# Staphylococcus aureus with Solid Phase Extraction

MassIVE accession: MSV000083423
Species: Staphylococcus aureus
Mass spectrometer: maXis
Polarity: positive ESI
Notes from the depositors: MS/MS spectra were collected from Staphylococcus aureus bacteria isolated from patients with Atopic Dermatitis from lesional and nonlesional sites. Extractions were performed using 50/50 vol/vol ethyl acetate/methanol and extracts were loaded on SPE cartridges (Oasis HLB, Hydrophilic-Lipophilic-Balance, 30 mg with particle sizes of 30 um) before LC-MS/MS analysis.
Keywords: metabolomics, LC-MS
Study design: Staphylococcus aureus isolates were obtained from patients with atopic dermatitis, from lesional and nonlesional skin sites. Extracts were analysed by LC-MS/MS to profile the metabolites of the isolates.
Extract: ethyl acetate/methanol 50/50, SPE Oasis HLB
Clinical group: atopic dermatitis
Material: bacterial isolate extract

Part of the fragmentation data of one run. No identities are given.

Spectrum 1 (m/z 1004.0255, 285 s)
943.9833:999 945.0016:286 612.3629:142 641.7407:115 908.8800:112 868.0718:106 414.9644:102 566.9720:98 80.9499:93 342.9766:93 451.1569:93 251.1332:91 943.9233:89 235.1149:85 852.3665:81 852.9962:78 944.6764:78 868.2936:72

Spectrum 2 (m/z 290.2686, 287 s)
290.2688:999 288.2894:91 273.2776:82 282.9232:67 262.7408:43

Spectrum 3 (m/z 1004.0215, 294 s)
943.9920:999 944.9784:179 956.0538:138 458.0790:136 271.9208:128 944.9335:120 394.2773:110 436.9247:106 945.0460:87 954.9825:85 514.6970:81 753.7025:71 462.8549:67 728.9530:65 945.9722:65 267.1187:61 728.9943:61 680.6923:59

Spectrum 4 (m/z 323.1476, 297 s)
323.1508:999 321.2755:67 315.0975:62 245.1404:59 279.1179:52 265.1714:50 249.1140:44 265.2520:39 280.9016:27 77.0460:19 182.1132:19

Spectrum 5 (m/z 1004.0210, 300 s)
943.9912:999 945.0223:177 659.7301:161 481.0169:152 226.1274:124 129.0540:104 468.7248:95 682.9608:95 326.8910:91 873.8358:79 267.0557:77 546.8043:77 491.1626:64 645.0203:64 384.0988:60 679.9608:60 972.2043:60 831.3848:55

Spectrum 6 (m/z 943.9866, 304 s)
943.9940:999 252.9647:107 510.7784:81 940.9992:75 184.9287:68 687.2021:65 672.2589:63 256.0773:60 571.2645:56 922.0003:56 593.2007:53 450.7567:47 852.5922:47 483.2437:39 689.0168:35 831.2012:33 298.8170:32 318.7693:32

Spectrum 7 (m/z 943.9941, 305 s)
943.9951:999 173.0830:102 174.0823:96 501.8831:83 386.1543:76 424.1982:76 660.6152:76 941.2704:71 941.4522:63 879.9806:61 792.8734:59 289.9590:58 830.8519:56 926.0013:56 922.0092:53 620.7967:51 628.8817:48 446.7885:43

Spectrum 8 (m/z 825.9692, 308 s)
825.9737:999 228.9100:89 263.9092:77 664.9728:68 693.9579:68 355.9037:63 309.1784:60 335.9205:60 766.8297:57 581.9316:55 247.8893:51 319.9393:49 437.2031:49 695.9717:45 711.8384:45 173.0782:42 696.9418:40 451.9063:39

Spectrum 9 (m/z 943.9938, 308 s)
943.9825:999 341.0481:110 456.9251:103 684.6750:94 147.9568:92 924.4852:83 782.3640:70 905.1450:69 784.9708:63 180.8922:58 909.1822:53 917.0034:50 582.0322:47 227.9040:39 886.7819:39 911.7543:38 514.3535:31 344.3023:28

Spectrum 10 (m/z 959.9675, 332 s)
959.9603:999 195.9643:342 437.2091:221 957.9975:221 713.9603:208 481.0736:182 724.3038:156 588.2427:147 655.6010:143 357.9165:130 578.9464:130 368.0872:99 518.9144:99 551.4792:99 898.0390:99 517.9433:78 649.4760:78 667.1972:78

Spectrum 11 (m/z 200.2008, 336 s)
200.2032:999 102.0968:166 177.8227:52 118.8985:49

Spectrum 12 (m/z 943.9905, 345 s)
943.9901:999 281.0403:105 759.0256:82 184.9180:74 266.1656:66 321.2292:60 902.8810:53 377.2106:50 476.9495:48 655.0499:45 658.6802:42 829.3455:41 860.4850:36 88.9201:24 390.3602:24 707.4031:24

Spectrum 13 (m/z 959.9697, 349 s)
959.9578:999 293.9880:244 958.0267:229 372.7322:225 939.1122:217 826.0112:172 243.0280:153 421.1989:137 335.9051:133 663.3664:126 957.9576:126 527.0279:122 874.3327:122 300.0620:118 896.0538:114 914.9910:114 552.7865:107 639.6042:88

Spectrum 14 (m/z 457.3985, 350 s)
457.4008:999 398.3099:118 398.3424:91 433.9796:90 167.0924:88 293.1661:88 98.9198:85 235.0949:85 399.2250:82 261.0547:79 399.2634:79 116.0709:71 272.1650:71 331.2223:71 300.2832:69 455.0775:68 412.7513:63 441.3050:61

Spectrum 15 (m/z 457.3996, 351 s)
457.4034:999 116.0726:119 400.3212:82 380.3286:75 381.2980:60 441.2912:56 360.0118:55 398.3263:55 247.2381:49 399.3280:48 339.2336:46 332.9252:39 416.1569:39 323.9221:29 98.0597:25 333.7937:24 79.9489:20

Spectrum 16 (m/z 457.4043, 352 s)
457.4033:999 398.3263:149 439.2823:127 399.3409:109 331.8659:101 399.3153:95 397.6609:87 196.0756:75 395.2362:46 125.0391:40 360.8438:38 258.3021:36

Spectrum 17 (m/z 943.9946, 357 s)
943.9919:999 859.2986:138 140.0679:114 860.8084:81 556.9866:77 455.1385:65 544.0575:65 791.5182:65 836.9614:57 209.2195:37 309.7779:37 462.0861:37 851.0896:37

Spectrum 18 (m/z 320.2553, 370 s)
227.8817:999 316.3067:396 82.9444:291

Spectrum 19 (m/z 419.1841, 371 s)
246.1362:999 417.1823:624 348.2824:449

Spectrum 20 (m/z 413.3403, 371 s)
413.3399:999 372.3270:344 189.1219:335 119.0851:285 255.2354:256 326.8828:202 308.2877:192 339.2248:192 172.0977:162 276.2892:138 157.9725:89 165.8451:89 331.9183:54

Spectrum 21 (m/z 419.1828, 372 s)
254.2173:999 417.2535:902 359.8694:741 250.9531:500 361.4063:338 227.8577:290 257.0759:290 351.0558:290 263.1306:242

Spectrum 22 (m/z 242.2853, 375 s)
242.2842:999 241.1238:115 242.1241:113 241.0828:77 241.2064:65 242.0630:36

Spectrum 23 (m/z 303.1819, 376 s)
303.1800:999 121.0086:240 137.0144:148 237.0970:148 107.0848:104 285.1778:73 242.1204:71 301.2168:50 283.2038:27 146.9783:16

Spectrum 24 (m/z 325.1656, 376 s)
325.1634:999 153.0045:298 279.1127:190 283.2614:157 199.1575:152 267.2657:146 304.1899:133 221.1047:116 238.0996:108 304.1640:108 307.2414:100 265.2582:92 303.1908:68

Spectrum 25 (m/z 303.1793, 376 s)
301.1393:999 237.0970:690 137.0057:548 221.0859:348 153.0051:342 172.0169:303 286.0134:232 245.1089:200 196.8575:116

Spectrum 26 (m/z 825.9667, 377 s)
825.9706:999 539.9277:187 246.8920:113 581.8311:111 245.9018:107 583.8492:107 243.8932:105 357.9194:105 284.8881:101 320.8657:97 377.9155:95 694.9430:95 232.9311:87 695.9272:86 561.9274:84 266.9203:82 473.9346:82 767.4503:82

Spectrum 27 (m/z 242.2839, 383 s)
107.9688:999 99.0777:639 161.9657:209 175.7921:186

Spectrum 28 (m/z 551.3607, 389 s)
551.3554:999 196.0576:148 380.2048:128 177.1174:124 247.9170:122 287.1946:105 259.1801:95 465.2487:91 160.9939:84 549.3491:80 294.0067:78 527.0042:70 341.9460:66 374.9395:62 287.1503:58 549.0089:56 548.4114:47 117.1283:37

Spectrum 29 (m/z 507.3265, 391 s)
507.3306:999 413.9630:173 345.3021:167 118.0983:159 263.1564:127 323.1514:127 429.3134:104 476.7586:104 351.1001:98 436.9746:98 505.3364:81 476.0244:58 201.8189:55 248.1737:55 424.3398:52 455.9967:52 480.1095:52

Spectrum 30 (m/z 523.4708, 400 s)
523.4780:999 227.9310:396 328.0982:277 467.3108:277 95.0889:267 97.1034:247 225.2105:247 282.1515:242 150.0996:237 255.2333:218 521.3347:203 279.2135:188 464.1881:188 135.9709:173 312.2912:99 116.0766:89 397.2581:89 342.9250:54

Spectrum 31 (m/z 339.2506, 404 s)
339.2520:999 168.5405:34

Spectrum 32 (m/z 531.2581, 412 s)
330.2119:999 432.2515:985 311.2951:588 487.3005:561 516.2275:547 312.2888:520 319.1156:493 408.3488:465 213.2648:397 375.1751:397 524.4638:369 487.2648:342 474.1681:315 121.1162:246

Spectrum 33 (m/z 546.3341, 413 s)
487.2983:999 375.1721:547 263.0519:242 488.2971:196 319.1071:153 432.2393:112 376.1729:111 170.0240:108 455.2004:101 431.2289:94 487.2186:86 168.0392:77 411.3038:74 417.2083:69 431.1862:68 243.0719:65 505.2862:62 375.0937:61

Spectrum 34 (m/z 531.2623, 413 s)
531.2660:999 376.1797:182 263.0580:135 102.0867:114 520.6854:81 379.1312:76 432.2191:62 490.2115:49 375.1661:45 510.2459:44 487.2983:35 343.7412:34 122.8880:32 142.9841:32 261.0127:32 238.9339:30 311.2921:30 326.6913:30

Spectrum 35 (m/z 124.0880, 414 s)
124.0871:999 124.0419:250

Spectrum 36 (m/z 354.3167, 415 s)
331.3129:999 222.0424:375 245.2325:354 313.2952:326 332.3144:278 230.1337:270 256.2328:243 354.3194:194 323.7235:125

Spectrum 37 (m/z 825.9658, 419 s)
825.9707:999 263.9000:269 245.8866:230 186.0329:157 263.1241:157 451.9364:157 739.4443:154 357.9258:151 693.9314:143 824.3264:140 823.5137:137 579.9269:129 739.3239:112 695.9455:109 502.9525:106 790.4380:101 742.9617:98 823.0529:98

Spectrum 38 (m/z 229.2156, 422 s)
229.2184:999 174.1617:161 101.0613:140 204.9630:138 85.1013:121 164.9336:114 89.0569:112

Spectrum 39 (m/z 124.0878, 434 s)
124.0898:999 102.0380:148

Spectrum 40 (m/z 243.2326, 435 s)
85.1020:999 238.8746:353

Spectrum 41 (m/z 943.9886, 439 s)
871.4379:999 740.4407:979 485.1723:959 292.9613:900 600.1625:859 672.9885:839 523.4269:739 198.9744:719 587.5433:719 353.2772:699 423.1808:619 807.4441:580 128.1213:380 113.0792:360 170.1186:360 306.7714:360 433.8695:360 927.7581:300

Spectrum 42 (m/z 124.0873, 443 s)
124.0865:999 123.0883:111 124.0343:88 123.0747:86

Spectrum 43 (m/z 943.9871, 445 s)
943.9897:999 679.3151:224 203.1220:177 739.1232:156 752.1853:156 754.2958:139 797.4269:136 651.3524:126 541.2589:112 739.4550:112 741.4598:112 306.9228:102 940.5330:88 526.7681:85 905.1602:85 710.8772:82 695.3363:71 352.2584:61

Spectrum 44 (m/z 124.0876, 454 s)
124.0876:999 123.0835:80 124.0557:79

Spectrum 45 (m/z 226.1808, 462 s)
226.1811:999 209.1481:699 83.0529:383 135.1105:340 149.1441:301 191.1412:271 174.1351:238 164.1448:223 210.1514:189 163.1442:184 95.0875:78

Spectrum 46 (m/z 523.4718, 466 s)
523.4672:999 109.0968:175 267.1362:141 353.0893:116 111.1164:111 409.2806:104 268.2972:95 521.2645:93 488.9525:79 305.2390:66 465.8773:57 391.8963:41 482.0218:41

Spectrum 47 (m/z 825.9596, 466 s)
825.9592:999 336.8894:245 357.9108:222 326.9895:211 248.8822:200 266.8720:181 376.9139:181 739.4596:181 551.5073:173 358.8792:166 581.9003:162 741.4493:162 131.0339:155 284.8803:155 492.2189:155 694.9572:155 657.0883:151 561.9324:147

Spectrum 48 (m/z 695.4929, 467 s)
523.4760:999 524.4721:362 497.9820:110 300.2610:108 225.2207:87 274.8834:85 299.2581:77 436.2664:76 414.2917:62 207.2114:61 266.8558:59 524.4341:57 125.1378:56 692.4724:48 526.4942:41 339.2451:40 411.0250:40 435.2444:37

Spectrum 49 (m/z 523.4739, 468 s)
523.4745:999 95.0853:247 386.1852:129 349.7640:90 488.9984:90 216.2477:74 331.2081:71 333.9430:71 414.0783:71 83.0672:43

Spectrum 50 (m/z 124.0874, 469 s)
124.0871:999 83.0636:106

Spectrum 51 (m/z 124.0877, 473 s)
124.0880:999 83.0536:35

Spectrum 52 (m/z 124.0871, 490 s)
124.0877:999 124.0460:52 123.6351:17

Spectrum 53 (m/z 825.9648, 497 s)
825.9711:999 823.5615:235 538.2959:218 268.8825:184 274.9663:181 245.8911:149 299.9199:141 559.9420:141 312.2218:138 693.8929:138 263.9138:132 602.9932:129 581.9405:121 228.9154:115 580.9619:112 823.4866:109 628.5613:106 245.8621:98

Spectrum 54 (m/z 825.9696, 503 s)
825.9768:999 131.0206:356 140.0543:356 209.9387:346 117.0907:341 764.9985:278 267.8728:253 823.6161:229 824.4156:224 230.1096:219 581.9709:214 673.8966:210 261.1772:195 509.9706:190 425.1884:180 254.9709:175 245.9010:166 287.9067:166

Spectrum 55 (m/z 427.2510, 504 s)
427.2524:999 178.9991:322 247.0125:196 281.0735:175 196.9751:151 178.9745:141 282.0641:122 198.9713:120 250.0172:120 297.0872:116 348.1590:114 180.9913:109 195.9885:109 213.0078:109 197.0127:107 216.9559:105 280.0636:105 263.0222:103

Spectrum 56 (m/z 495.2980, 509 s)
495.3010:999 493.2377:69 353.9384:67 253.1078:45 477.2855:45 493.2696:45 154.0998:31 208.0103:31

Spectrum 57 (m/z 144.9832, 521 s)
121.9669:999 144.9803:560 103.9568:200 117.0102:59

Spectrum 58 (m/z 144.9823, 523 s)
121.9654:999 144.9807:868 103.9529:134 127.0770:90 131.9646:69

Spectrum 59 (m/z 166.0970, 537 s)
166.1004:999 124.0875:235 150.9043:31 155.8988:31

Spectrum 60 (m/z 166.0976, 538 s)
166.0994:999 124.0867:152 84.0444:101

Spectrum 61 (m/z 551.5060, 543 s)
551.5051:999 497.2743:972 109.0976:312 299.2572:252 113.0714:174 537.4954:168 535.4703:135 271.1598:132 313.2679:102 128.1240:57 165.9467:57 549.3606:57 346.0641:54 350.8380:54 446.1004:54 471.9566:54 432.8078:36

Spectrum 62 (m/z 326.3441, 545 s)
326.3405:999 123.1160:207 209.0826:147 162.8927:140 309.2230:132 154.1433:72 171.1830:68 231.8724:68 257.1764:68 286.1252:68

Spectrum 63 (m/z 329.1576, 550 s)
329.1581:999 149.0392:184 271.2802:178 284.1479:170 283.1546:158 163.0781:152 248.9738:74 270.2842:68

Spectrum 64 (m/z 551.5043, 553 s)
551.4990:999 95.0897:227 109.1018:187 123.0791:169 151.1466:162 97.1055:127 495.3826:120 547.5088:107 137.1300:100 227.2033:95 549.3960:92 203.1786:77 401.3329:62 447.1157:57 476.1597:45 189.1243:42

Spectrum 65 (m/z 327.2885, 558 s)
327.2894:999 93.0386:106 113.1323:91 212.1432:88 325.2713:87 149.1198:78 271.2636:67 163.1491:59 309.1696:59

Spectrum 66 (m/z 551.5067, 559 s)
551.5037:999 296.2576:88 81.0684:85 95.0863:77 285.2543:77 296.2834:64 368.9739:35 174.9936:29 326.3945:18

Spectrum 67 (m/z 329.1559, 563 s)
329.1586:999 327.2802:365 281.8957:205 270.2789:167 293.7343:68 269.2393:49

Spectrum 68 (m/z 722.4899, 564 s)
663.4629:999 664.4580:775 495.2694:625 685.4162:569 607.3973:516 552.3398:381 327.0779:369 551.3290:333 439.2008:330 608.4008:290 87.0483:216 383.1330:211 497.2797:160 440.1768:153 411.0642:145 429.2874:140 523.4719:125 601.4074:125

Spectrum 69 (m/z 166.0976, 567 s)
166.0968:999 126.0267:47

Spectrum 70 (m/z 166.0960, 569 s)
166.0943:999 124.0898:213 124.9659:174 153.1609:61

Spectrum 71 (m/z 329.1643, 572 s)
329.1610:999 301.0959:243 282.0920:212 271.1685:168 287.2007:168 327.2478:137 270.2703:106 175.8004:74

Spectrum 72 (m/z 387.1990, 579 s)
387.2007:999 385.2656:186 340.8007:166 188.0601:155 255.2613:147 191.9046:139 321.0522:75 309.9489:53 383.0251:53 101.0859:50 129.1076:50 252.7866:50

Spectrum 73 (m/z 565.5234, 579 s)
565.5193:999 283.2838:207 282.2744:183 310.3139:174 327.3282:142 97.0998:133 311.3073:130 96.0935:106 197.2310:106 299.2603:106 365.1497:106 342.3014:103 562.3594:100 267.2586:98 451.4165:95 563.3444:89 562.3228:80 295.7013:53

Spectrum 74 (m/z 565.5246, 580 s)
565.5208:999 137.1344:280 269.2465:245 283.2843:205 311.2976:190 548.4697:180 282.2706:165 533.3436:165 335.1401:160 527.3482:145 517.3421:140 313.6948:95 307.7198:90 237.7262:55
